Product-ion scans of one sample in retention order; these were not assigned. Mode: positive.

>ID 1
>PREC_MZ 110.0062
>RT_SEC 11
110.008 <100> 105.999 <8> 105.000 <79> 100.022 <83> 96.986 <8> 86.990 <45> 86.968 <5> 84.013 <5> 83.011 <17> 82.010 <49>

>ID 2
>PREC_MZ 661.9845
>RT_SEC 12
659.984 <100> 622.026 <10> 618.790 <7> 534.732 <10> 406.778 <7> 352.823 <7> 344.840 <7> 338.786 <8> 296.861 <8> 286.792 <8>
278.895 <15> 268.847 <9> 250.787 <7> 248.878 <8> 242.926 <13> 221.041 <8> 114.889 <18> 112.892 <43>

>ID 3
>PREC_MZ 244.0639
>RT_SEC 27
244.062 <18> 216.978 <5> 203.919 <4> 201.143 <8> 201.121 <5> 201.002 <7> 200.962 <6> 182.081 <8> 181.073 <100> 180.027 <4>
168.063 <8> 166.047 <8> 163.060 <16> 153.036 <5> 151.031 <6> 150.054 <5> 136.065 <5> 129.098 <6>

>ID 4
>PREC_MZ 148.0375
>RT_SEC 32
148.036 <100> 134.001 <35> 105.029 <58> 101.065 <27> 99.000 <24> 84.956 <29>

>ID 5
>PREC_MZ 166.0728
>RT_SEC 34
166.071 <95> 150.030 <40> 147.076 <31> 144.997 <32> 140.023 <38> 136.075 <26> 134.047 <20> 125.985 <33> 124.046 <100> 110.031 <32>
84.951 <53>

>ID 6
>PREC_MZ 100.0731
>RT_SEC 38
100.073 <100> 82.063 <2> 80.969 <3>

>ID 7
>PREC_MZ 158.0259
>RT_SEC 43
158.026 <100> 146.962 <8> 143.982 <12> 142.109 <9> 140.068 <5> 138.984 <5> 128.943 <7> 125.003 <20> 124.981 <6> 112.018 <7>
110.987 <7> 106.989 <5> 98.977 <7> 97.065 <6> 97.025 <7> 83.950 <5>

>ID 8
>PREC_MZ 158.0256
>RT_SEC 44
158.026 <100> 139.962 <4> 134.984 <5> 128.947 <5> 125.001 <12> 124.979 <5> 112.015 <6> 106.999 <7> 100.074 <5>

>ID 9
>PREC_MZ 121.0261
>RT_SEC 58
121.026 <100> 120.960 <2> 120.152 <2> 120.041 <17> 119.894 <2>

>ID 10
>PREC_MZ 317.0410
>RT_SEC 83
315.009 <5> 301.124 <5> 301.072 <8> 297.040 <8> 268.924 <8> 260.015 <11> 236.113 <9> 150.063 <20> 149.057 <100> 148.966 <10>
105.033 <14> 103.015 <8> 87.042 <10>

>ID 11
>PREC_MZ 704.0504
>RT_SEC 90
648.709 <5> 645.024 <34> 644.009 <100> 630.868 <8> 614.828 <7> 604.708 <7> 602.029 <6> 558.723 <6> 514.436 <5> 512.853 <5>
458.004 <7> 423.095 <7> 302.938 <5> 296.920 <10> 257.986 <10> 205.043 <6> 189.052 <7> 169.039 <6>

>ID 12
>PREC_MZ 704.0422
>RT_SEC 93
646.022 <7> 645.017 <10> 644.012 <100> 453.927 <5>

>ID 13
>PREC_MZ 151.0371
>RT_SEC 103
151.037 <100> 131.998 <7> 126.941 <5> 84.009 <9>

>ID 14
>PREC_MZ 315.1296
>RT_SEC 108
302.937 <6> 300.975 <4> 300.077 <11> 293.996 <5> 290.984 <5> 233.037 <6> 209.043 <5> 172.991 <6> 150.061 <24> 149.059 <100>
105.027 <9>

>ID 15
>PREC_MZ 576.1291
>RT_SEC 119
416.087 <23> 415.081 <100> 398.077 <11> 397.073 <45> 327.104 <10> 254.033 <11> 236.024 <8> 180.066 <8> 174.021 <4>

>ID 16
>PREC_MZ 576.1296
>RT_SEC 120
417.085 <5> 416.081 <17> 415.082 <100> 398.075 <11> 397.072 <31> 345.117 <4> 327.104 <7> 272.045 <5> 254.033 <13> 236.022 <9>
228.054 <4> 218.014 <5> 210.043 <7> 192.028 <4>

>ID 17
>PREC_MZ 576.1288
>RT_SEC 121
416.087 <16> 415.081 <100> 397.071 <25> 254.034 <11> 236.022 <10> 192.032 <4> 180.063 <6>

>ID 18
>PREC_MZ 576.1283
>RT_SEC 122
417.083 <5> 416.083 <12> 415.082 <100> 398.069 <8> 397.072 <38> 371.093 <6> 358.064 <4> 345.115 <4> 327.104 <9> 272.045 <5>
254.034 <16> 236.022 <9> 218.013 <8> 210.042 <6> 192.038 <8> 180.065 <4>

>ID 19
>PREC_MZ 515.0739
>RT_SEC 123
515.075 <21> 488.264 <10> 437.109 <14> 436.116 <20> 435.115 <95> 413.976 <10> 394.053 <46> 389.948 <10> 363.086 <22> 355.988 <11>
348.070 <10> 338.112 <16> 337.103 <100> 314.101 <39> 283.130 <29> 283.074 <11> 282.126 <74> 268.106 <29>

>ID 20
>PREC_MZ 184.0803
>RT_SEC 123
184.078 <100> 177.978 <7> 160.970 <7> 159.969 <10> 154.089 <7> 141.960 <25> 136.074 <28> 125.037 <13> 123.044 <7> 109.027 <11>
99.947 <5>

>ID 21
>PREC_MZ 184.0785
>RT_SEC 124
184.079 <100> 181.044 <8> 178.000 <5> 174.983 <4> 172.993 <8> 169.960 <6> 163.942 <4> 159.968 <16> 156.096 <7> 155.103 <5>
154.085 <4> 148.961 <3> 141.960 <12> 136.073 <30> 113.964 <13> 100.938 <5>

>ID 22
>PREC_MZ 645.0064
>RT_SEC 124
642.156 <64> 638.280 <67> 615.256 <100> 606.810 <55> 595.875 <76> 589.849 <67> 536.130 <55> 530.478 <70> 527.045 <61> 525.770 <61>
518.773 <58> 468.935 <55> 460.032 <70> 421.986 <67> 317.104 <67> 281.130 <79> 279.098 <61> 164.922 <70>

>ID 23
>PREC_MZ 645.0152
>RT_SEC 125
645.014 <100> 585.921 <19> 555.238 <20> 543.969 <16> 536.906 <17> 528.903 <15> 504.965 <16> 500.781 <24> 493.909 <32> 471.067 <21>
469.044 <14> 462.316 <24> 401.802 <23> 350.040 <20> 338.997 <26> 330.862 <14> 255.118 <14> 151.098 <17>

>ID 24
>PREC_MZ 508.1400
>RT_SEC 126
508.139 <100> 456.895 <2> 455.927 <2> 445.910 <2> 395.962 <3> 334.114 <4> 333.150 <1> 333.111 <6> 332.107 <34> 319.158 <2>
299.120 <3> 284.099 <2> 276.013 <1> 272.124 <2> 199.060 <2> 198.055 <11> 135.050 <4> 133.051 <2>

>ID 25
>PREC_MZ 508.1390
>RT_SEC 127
508.138 <100> 461.898 <6> 430.892 <6> 420.489 <8> 333.108 <17> 333.077 <6> 332.107 <39> 332.050 <7> 311.089 <9> 308.045 <8>
290.978 <10> 254.034 <6> 252.093 <7> 250.952 <6> 199.057 <6> 198.058 <60> 189.091 <6> 167.089 <10>

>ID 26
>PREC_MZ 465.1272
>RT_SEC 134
465.128 <100> 345.113 <12> 344.108 <15> 314.144 <19> 313.143 <96> 299.126 <53> 298.118 <99> 296.103 <5> 288.195 <10> 285.114 <4>
252.109 <7>

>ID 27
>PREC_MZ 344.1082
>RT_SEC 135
344.108 <100> 319.996 <11> 311.064 <13> 286.124 <11> 285.129 <11> 262.950 <12> 228.091 <8> 225.993 <9> 212.037 <14> 197.103 <14>
196.041 <15> 193.970 <9> 181.017 <10> 180.993 <10> 169.052 <10> 166.077 <10> 163.072 <28> 136.075 <12>

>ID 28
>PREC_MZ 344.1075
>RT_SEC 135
344.107 <100> 342.260 <7> 340.395 <12> 329.079 <7> 311.104 <7> 296.143 <7> 296.106 <9> 285.125 <14> 283.117 <10> 281.133 <5>
268.128 <6> 265.101 <6> 207.085 <8> 176.152 <8> 169.132 <6> 164.076 <7> 163.076 <22> 135.047 <8>

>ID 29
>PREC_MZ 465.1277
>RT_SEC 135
465.126 <100> 386.090 <5> 345.117 <9> 344.099 <15> 314.148 <24> 313.144 <67> 300.109 <4> 299.125 <30> 298.121 <95> 298.073 <7>
293.073 <5> 283.095 <4> 266.123 <7> 240.039 <6> 238.094 <4> 234.131 <6> 227.107 <5> 156.075 <6>

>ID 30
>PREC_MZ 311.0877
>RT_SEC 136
182.046 <7> 181.042 <100> 130.048 <24> 88.035 <5>

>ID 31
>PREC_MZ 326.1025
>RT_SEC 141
313.133 <25> 299.122 <43> 298.119 <100> 280.105 <15> 264.018 <11> 257.074 <17> 252.110 <20> 245.031 <14> 211.011 <9> 210.012 <26>
208.035 <8> 198.045 <11> 169.057 <9> 152.069 <9> 146.067 <16> 142.039 <11> 130.049 <37> 84.041 <19>

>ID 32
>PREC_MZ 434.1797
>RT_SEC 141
434.181 <100> 416.174 <2> 406.188 <2> 406.141 <2> 376.121 <2> 322.121 <2> 320.114 <2> 259.134 <2> 258.146 <6> 240.135 <2>
223.148 <2> 217.113 <3> 214.120 <2> 201.113 <3> 200.108 <3> 199.111 <14> 195.069 <2> 163.067 <2>

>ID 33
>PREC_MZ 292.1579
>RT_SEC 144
292.155 <100> 275.056 <24> 271.037 <19> 268.092 <31> 233.085 <29> 230.975 <18> 215.065 <31> 196.949 <21> 181.113 <21> 173.054 <18>
171.038 <25> 159.063 <21> 130.087 <29> 130.044 <22> 129.997 <22> 99.115 <22> 85.057 <34> 75.022 <32>

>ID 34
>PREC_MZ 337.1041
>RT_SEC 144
337.106 <100> 335.182 <2> 297.119 <1> 295.016 <1> 294.978 <1> 294.105 <1> 293.016 <1> 272.859 <1> 269.132 <1> 259.193 <2>
258.184 <22> 257.182 <2> 224.000 <1> 214.988 <1> 156.013 <3> 150.101 <1> 146.071 <2> 92.054 <2>

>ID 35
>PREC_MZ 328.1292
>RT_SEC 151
328.128 <100> 326.193 <4> 313.103 <4> 300.963 <4> 294.082 <4> 284.132 <4> 284.094 <4> 279.097 <4> 267.167 <5> 264.975 <4>
256.060 <3> 235.028 <3> 211.075 <3> 202.083 <4> 185.934 <5> 152.069 <3> 136.931 <5> 117.068 <3>

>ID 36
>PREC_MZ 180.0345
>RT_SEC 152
180.034 <100> 168.064 <8> 167.007 <2> 166.051 <2> 165.011 <23> 163.064 <5> 152.069 <3> 151.061 <1> 150.055 <11> 139.062 <6>
137.009 <1> 136.075 <1> 122.057 <7> 107.071 <2>

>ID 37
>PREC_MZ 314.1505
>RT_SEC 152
314.151 <100> 312.138 <10> 298.120 <7> 284.134 <4> 283.132 <17> 269.123 <4> 238.040 <3> 236.018 <3> 183.066 <4> 182.063 <59>
175.028 <3> 168.105 <8> 167.046 <3> 151.094 <11> 150.088 <15> 149.059 <45> 136.076 <11> 135.052 <10>

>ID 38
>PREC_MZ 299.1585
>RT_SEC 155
299.161 <100> 284.135 <20> 283.262 <3> 276.126 <5> 269.105 <5> 268.031 <5> 265.098 <3> 257.142 <2> 255.128 <3> 241.116 <11>
224.035 <3> 221.126 <4> 219.078 <3> 213.074 <3> 211.059 <3> 163.104 <3> 162.072 <3> 109.099 <3>

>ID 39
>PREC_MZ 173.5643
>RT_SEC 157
168.097 <5> 168.064 <5> 167.093 <61> 165.010 <46> 153.074 <5> 152.069 <100> 150.053 <7> 137.014 <9> 136.074 <24> 121.085 <8>

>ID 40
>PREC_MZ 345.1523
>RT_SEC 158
345.150 <100> 326.079 <4> 314.140 <8> 313.138 <30> 312.135 <4> 287.900 <5> 282.073 <5> 198.058 <79> 184.092 <4> 176.003 <5>
167.111 <6> 167.095 <8> 166.085 <16> 163.078 <9> 152.068 <15> 149.069 <48> 139.070 <4> 138.088 <14>

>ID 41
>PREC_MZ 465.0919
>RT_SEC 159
465.090 <100> 463.228 <11> 463.154 <15> 440.976 <6> 346.080 <7> 344.074 <35> 326.061 <27> 313.105 <64> 296.102 <10> 295.095 <21>
288.135 <7> 287.122 <24> 282.083 <7> 269.120 <7> 267.096 <8> 243.112 <7> 203.970 <6> 137.984 <5>

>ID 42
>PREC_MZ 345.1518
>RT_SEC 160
345.153 <100> 342.028 <8> 340.059 <11> 319.147 <9> 313.143 <28> 290.072 <12> 282.051 <10> 280.917 <11> 246.191 <14> 236.085 <8>
199.068 <7> 198.060 <42> 181.045 <8> 167.093 <18> 163.072 <19> 163.051 <7> 149.066 <10> 117.050 <8>

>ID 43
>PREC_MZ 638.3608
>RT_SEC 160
638.362 <100> 632.023 <11> 620.669 <12> 603.358 <13> 515.787 <14> 515.271 <17> 506.339 <12> 506.261 <13> 486.306 <18> 456.734 <11>
444.226 <13> 345.178 <11> 313.153 <17> 285.151 <16> 232.093 <25> 185.170 <10> 160.113 <12> 145.062 <12>

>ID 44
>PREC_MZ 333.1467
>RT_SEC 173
333.146 <100> 301.170 <1> 300.166 <6> 299.157 <1> 184.060 <2> 183.066 <2> 182.062 <23> 168.101 <3> 166.032 <1> 152.088 <7>
151.097 <4> 150.090 <8> 149.059 <1> 136.074 <1> 120.079 <1>

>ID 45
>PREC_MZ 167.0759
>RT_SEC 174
152.103 <8> 151.098 <100> 150.090 <8> 140.031 <6> 136.073 <70> 122.093 <12>

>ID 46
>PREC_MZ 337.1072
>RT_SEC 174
337.106 <100> 335.143 <13> 317.115 <1> 301.139 <1> 301.011 <1> 290.959 <1> 275.081 <1> 268.092 <1> 250.932 <1> 250.059 <2>
185.059 <1> 184.055 <2> 182.059 <1> 169.032 <2> 168.116 <2> 158.932 <2> 157.963 <2> 120.080 <1>

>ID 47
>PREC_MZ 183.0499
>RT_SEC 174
183.053 <100> 168.032 <24> 167.069 <5> 165.092 <8> 165.006 <5> 164.076 <5> 159.966 <24> 148.974 <8> 143.964 <5> 141.958 <14>
131.026 <9> 113.962 <5>

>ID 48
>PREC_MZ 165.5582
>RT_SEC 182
163.014 <84> 151.095 <66> 151.049 <66> 148.068 <100> 147.040 <63> 126.064 <84> 125.981 <89> 119.083 <68> 102.969 <68> 100.060 <55>
100.047 <71>

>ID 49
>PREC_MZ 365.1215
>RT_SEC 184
363.103 <40> 342.237 <12> 341.954 <15> 323.041 <15> 314.912 <15> 308.018 <12> 265.146 <15> 220.990 <15> 213.191 <13> 207.101 <14>
200.026 <16> 199.021 <100> 192.997 <12> 189.088 <19> 187.070 <12> 135.073 <11> 123.032 <12> 115.040 <15>

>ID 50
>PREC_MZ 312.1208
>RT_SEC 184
312.121 <100> 310.243 <5> 310.200 <32> 310.141 <3> 278.159 <4> 277.148 <3> 272.936 <3> 271.090 <3> 270.107 <3> 251.131 <6>
240.985 <3> 212.103 <4> 149.096 <4> 149.059 <14> 144.105 <6> 93.060 <4> 86.029 <3> 85.025 <15>

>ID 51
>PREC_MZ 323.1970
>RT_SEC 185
323.197 <100> 321.117 <9> 287.222 <10> 283.056 <6> 283.010 <7> 279.033 <7> 278.100 <5> 273.094 <6> 228.146 <5> 227.143 <17>
223.968 <9> 218.937 <5> 213.124 <23> 165.958 <5> 111.044 <6> 95.040 <5>

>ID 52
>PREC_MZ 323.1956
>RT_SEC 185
323.194 <100> 307.211 <4> 307.076 <9> 301.121 <5> 299.128 <5> 294.177 <5> 293.086 <7> 273.990 <10> 263.050 <5> 262.930 <5>
227.144 <13> 215.143 <10> 191.120 <5> 171.077 <5> 124.068 <4> 95.041 <6> 75.097 <6>

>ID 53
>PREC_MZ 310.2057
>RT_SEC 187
310.202 <100> 305.042 <2> 276.039 <2> 269.095 <2> 261.007 <2> 254.146 <2> 251.128 <8> 242.122 <2> 207.140 <2> 167.106 <3>
149.097 <4> 145.109 <2> 139.123 <2> 122.102 <4> 121.099 <2> 105.070 <2> 91.051 <2> 85.025 <16>

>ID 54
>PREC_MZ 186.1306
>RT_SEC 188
181.128 <40> 163.113 <100> 163.000 <16> 162.971 <8> 161.992 <7> 161.973 <5> 157.018 <6> 154.940 <6> 146.096 <6> 145.926 <6>
145.101 <23> 127.091 <19> 117.975 <6> 107.051 <10> 93.062 <7> 79.017 <10> 75.020 <7>

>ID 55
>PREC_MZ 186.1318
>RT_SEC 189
186.130 <19> 182.128 <6> 181.126 <28> 181.014 <7> 164.121 <8> 163.898 <8> 163.112 <100> 162.009 <9> 145.096 <7> 144.993 <6>
140.110 <8> 127.092 <16> 118.935 <6> 107.948 <5> 107.052 <7> 105.033 <8> 98.983 <6> 75.023 <6>

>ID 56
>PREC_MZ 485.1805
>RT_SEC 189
483.220 <11> 455.790 <8> 451.178 <13> 443.876 <11> 440.916 <10> 425.185 <8> 384.954 <9> 380.971 <10> 380.055 <8> 368.942 <9>
311.211 <9> 303.124 <18> 302.123 <100> 285.141 <8> 184.056 <8> 180.051 <9> 165.024 <11> 163.086 <20>

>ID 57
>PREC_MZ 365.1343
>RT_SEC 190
365.138 <100> 361.943 <6> 340.069 <6> 326.087 <5> 305.048 <6> 303.024 <6> 299.005 <6> 251.949 <7> 250.935 <8> 247.078 <11>
247.033 <10> 209.093 <7> 105.035 <11>

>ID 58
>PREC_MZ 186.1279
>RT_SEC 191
186.130 <17> 181.123 <34> 179.973 <8> 165.119 <6> 163.116 <100> 163.044 <13> 163.000 <9> 161.003 <14> 159.969 <6> 146.104 <8>
145.109 <8> 139.077 <5> 137.022 <6> 127.085 <7> 116.992 <7> 105.935 <8> 89.044 <11> 75.022 <8>

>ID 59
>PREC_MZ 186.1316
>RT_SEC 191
186.133 <25> 181.127 <35> 163.206 <6> 163.114 <100> 162.999 <7> 159.974 <7> 145.107 <6> 144.083 <5> 144.003 <8> 133.969 <5>
132.980 <6> 127.079 <11> 98.982 <7> 75.023 <13>

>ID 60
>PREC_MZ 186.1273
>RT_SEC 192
181.124 <15> 181.015 <8> 164.119 <10> 163.114 <100> 163.001 <6> 161.969 <4> 159.971 <7> 145.104 <12> 144.986 <4> 136.962 <5>
135.967 <4> 127.095 <14> 126.971 <6> 123.073 <5> 121.068 <5> 103.057 <6> 93.032 <6>

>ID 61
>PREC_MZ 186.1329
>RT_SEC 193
186.129 <21> 181.129 <7> 163.114 <100> 162.995 <9> 158.011 <6> 145.103 <30> 143.086 <5> 136.938 <8> 127.105 <8> 117.068 <7>
95.014 <7> 93.030 <8>

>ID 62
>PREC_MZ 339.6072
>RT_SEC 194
337.109 <76> 317.118 <12> 315.114 <16> 301.170 <12> 300.197 <24> 300.165 <64> 299.161 <36> 297.050 <14> 286.148 <31> 285.134 <34>
284.134 <15> 283.132 <100> 282.124 <36> 268.109 <13> 266.130 <18> 198.088 <11> 152.088 <15> 151.089 <11>

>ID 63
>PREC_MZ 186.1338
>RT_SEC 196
182.121 <4> 181.953 <8> 181.124 <40> 163.113 <100> 163.004 <12> 158.981 <8> 145.103 <38> 144.008 <4> 127.091 <15> 99.059 <5>

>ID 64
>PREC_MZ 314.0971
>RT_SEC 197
314.098 <100> 312.204 <12> 299.066 <9> 296.189 <5> 290.019 <7> 282.130 <9> 281.114 <5> 266.093 <6> 253.119 <6> 213.009 <5>
212.900 <8> 212.207 <13> 210.931 <5> 196.992 <7> 181.097 <5> 166.034 <5> 149.060 <98> 128.099 <7>

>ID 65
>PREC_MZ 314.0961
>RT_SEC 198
314.097 <100> 282.130 <4> 281.120 <7> 257.219 <2> 256.128 <5> 255.160 <7> 241.095 <4> 238.104 <3> 223.086 <2> 213.005 <6>
212.189 <4> 157.050 <6> 154.090 <3> 151.066 <2> 149.060 <31> 146.071 <3> 136.073 <5> 85.026 <5>

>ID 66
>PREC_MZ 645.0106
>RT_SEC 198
645.005 <100> 550.893 <21> 544.969 <28> 541.889 <21> 540.054 <33> 525.077 <28> 495.304 <21> 460.103 <28> 455.016 <22> 443.039 <25>
402.997 <23> 337.137 <24> 318.902 <26> 309.862 <25> 304.331 <24> 302.857 <22> 164.920 <36> 135.092 <25>

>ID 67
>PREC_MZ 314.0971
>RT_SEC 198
314.097 <100> 299.068 <4> 282.113 <2> 281.143 <3> 281.113 <7> 273.001 <2> 256.119 <4> 255.159 <8> 255.116 <5> 239.114 <4>
215.025 <2> 214.899 <2> 192.925 <3> 158.050 <2> 154.080 <2> 150.058 <2> 149.059 <33> 85.025 <6>

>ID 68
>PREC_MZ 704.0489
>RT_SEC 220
682.916 <7> 646.020 <8> 645.009 <20> 644.012 <100> 643.952 <12> 622.046 <6> 615.991 <8> 602.980 <11> 600.736 <8> 594.812 <7>
592.945 <8> 577.778 <6> 551.066 <7> 518.892 <8> 436.877 <7> 238.889 <7> 198.898 <8> 115.957 <8>

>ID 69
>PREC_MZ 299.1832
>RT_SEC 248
299.186 <100> 292.903 <4> 253.204 <5> 239.972 <7> 237.914 <7> 232.974 <6> 220.889 <5> 99.090 <6>

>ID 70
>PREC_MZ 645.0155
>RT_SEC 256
645.022 <100> 603.741 <23> 568.753 <24> 562.030 <40> 556.868 <29> 523.078 <26> 504.780 <22> 499.015 <22> 495.083 <27> 472.751 <26>
466.970 <37> 464.950 <23> 444.816 <29> 389.058 <24> 337.102 <39> 314.867 <32> 298.830 <39> 220.940 <38>

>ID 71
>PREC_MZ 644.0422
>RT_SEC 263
642.121 <59> 641.001 <62> 602.999 <55> 601.005 <86> 593.389 <66> 560.963 <66> 542.077 <62> 490.945 <79> 487.090 <69> 482.830 <55>
479.039 <69> 476.016 <76> 436.016 <66> 387.882 <62> 365.133 <83> 350.968 <86> 337.105 <76> 336.082 <100>

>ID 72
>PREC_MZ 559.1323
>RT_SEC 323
559.129 <100> 524.081 <5> 501.980 <3> 498.291 <5> 431.085 <4> 424.104 <3> 375.092 <6> 373.104 <8> 357.070 <6> 355.063 <3>
344.989 <3> 337.108 <5> 326.987 <4> 309.135 <3> 226.069 <3> 225.060 <4> 183.122 <5> 183.103 <4>

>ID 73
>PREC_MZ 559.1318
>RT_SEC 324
559.132 <100> 505.095 <2> 389.761 <1> 374.103 <2> 373.101 <4> 372.105 <3> 371.104 <2> 362.031 <3> 357.061 <4> 356.088 <2>
316.133 <2> 301.059 <5> 298.096 <1> 288.007 <2> 271.010 <2> 255.717 <1> 224.059 <3> 223.067 <6>

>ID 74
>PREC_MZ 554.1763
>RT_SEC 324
551.630 <35> 445.112 <11> 373.102 <17> 372.103 <46> 371.100 <100> 357.069 <17> 356.072 <34> 355.072 <93> 300.064 <15> 299.062 <42>
297.105 <12> 297.078 <11> 285.012 <15> 281.053 <15> 226.045 <15> 225.046 <22> 224.066 <15> 223.063 <69>

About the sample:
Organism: Homo sapiens
MS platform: maXis
Clinical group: healthy
Material: urine
Data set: DrugMetabolism
Tags: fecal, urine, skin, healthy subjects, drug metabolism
